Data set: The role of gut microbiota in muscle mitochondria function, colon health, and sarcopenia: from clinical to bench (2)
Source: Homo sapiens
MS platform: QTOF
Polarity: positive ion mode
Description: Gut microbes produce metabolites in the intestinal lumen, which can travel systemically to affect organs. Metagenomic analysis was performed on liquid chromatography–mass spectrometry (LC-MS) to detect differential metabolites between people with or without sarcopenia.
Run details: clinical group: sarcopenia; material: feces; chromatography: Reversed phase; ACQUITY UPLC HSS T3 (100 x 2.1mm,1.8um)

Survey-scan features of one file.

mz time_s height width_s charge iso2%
229.155 84 3.4e2 4 - -
187.155 84 1.1e3 6 - -
300.145 84 8.4e2 12 - -
229.118 84 5.2e2 5 - -
150.056 84 3.9e2 8 - -
61.011 84 3.3e2 20 - -
123.055 85 1.1e3 4 - -
111.985 85 3.0e2 8 - -
210.076 85 8.3e2 4 - -
159.076 86 6.6e2 7 - -
110.035 86 5.9e2 7 - -
190.143 86 3.8e2 2 - -
51.477 86 3.1e2 7 - -
291.049 86 1.1e3 5 - -
239.137 86 1.0e3 9 - -
469.238 86 6.4e2 3 - -
168.064 86 6.0e2 4 - -
227.929 86 2.4e2 4 - -
253.093 87 5.3e2 8 - -
267.098 87 3.8e2 4 - -
55.054 87 3.6e2 4 - -
375.213 87 3.0e2 4 - -
159.029 87 5.7e2 8 - -
352.139 87 4.1e2 10 - -
307.123 87 3.6e2 6 - -
330.165 87 3.5e2 7 - -
392.168 88 6.3e2 4 - -
259.201 88 4.9e2 5 - -
170.074 88 4.1e2 3 - -
119.035 88 3.7e2 3 - -
189.992 88 3.5e2 9 - -
198.062 89 7.3e2 7 - -
181.059 89 4.8e2 6 - -
258.144 89 8.2e2 11 - -
290.086 89 5.5e2 4 - -
268.104 90 1.3e3 5 - -
125.026 90 6.4e2 84 - -
96.962 90 4.8e2 29 - -
311.124 90 3.5e2 6 - -
306.059 90 2.9e2 3 - -
135.030 91 6.8e2 5 - -
177.948 91 5.9e2 31 - -
78.968 91 4.6e2 6 - -
98.962 91 4.9e2 3 - -
95.061 91 4.6e2 17 - -
126.999 91 4.6e2 26 - -
112.087 91 4.0e2 6 - -
105.045 91 3.8e2 3 - -
231.145 91 3.0e2 3 - -
279.134 91 2.4e2 8 - -
224.128 92 7.7e2 8 - -
285.155 92 5.5e2 7 - -
287.971 92 4.6e2 3 - -
273.144 92 4.1e2 6 - -
239.025 92 3.2e2 4 - -
108.962 92 2.9e2 3 - -
253.119 92 3.3e2 7 - -
124.076 93 1.1e3 9 - -
158.081 93 6.5e2 11 - -
283.983 93 3.7e2 3 - -
431.238 93 3.4e2 5 - -
294.144 93 2.9e2 4 - -
205.969 93 7.1e2 5 - -
126.022 93 5.6e2 83 - -
347.192 93 5.1e2 7 - -
257.112 93 3.9e2 3 - -
74.932 93 3.7e2 14 - -
158.020 93 3.6e2 4 - -
124.964 93 2.6e2 4 - -
133.928 93 2.5e2 5 - -
91.015 94 4.5e2 36 - -
153.041 94 4.3e2 6 - -
322.181 94 4.1e2 2 - -
166.050 94 1.1e3 9 - -
148.039 94 3.6e2 6 - -
53.020 95 6.6e2 86 - -
272.937 95 4.8e2 16 - -
214.118 95 4.6e2 8 - -
281.150 95 3.8e2 4 - -
114.128 95 3.5e2 3 - -
78.023 95 3.4e2 14 - -
220.137 95 4.8e2 6 - -
128.951 95 3.8e2 27 - -
161.099 95 3.8e2 2 - -
70.943 95 3.7e2 21 - -
69.515 95 3.7e2 15 - -
190.107 95 2.7e2 2 - -
87.925 95 2.5e2 4 - -
267.134 96 6.5e2 7 - -
223.107 96 3.3e2 3 - -
188.127 96 2.8e2 2 - -
183.113 96 6.1e2 4 - -
234.112 96 5.1e2 8 - -
56.966 96 5.0e2 31 - -
308.135 96 4.7e2 6 - -
127.956 96 3.6e2 19 - -
241.116 96 3.4e2 6 - -
70.981 97 1.0e3 70 - -
175.028 97 8.6e2 85 - -
113.963 97 7.3e2 25 - -
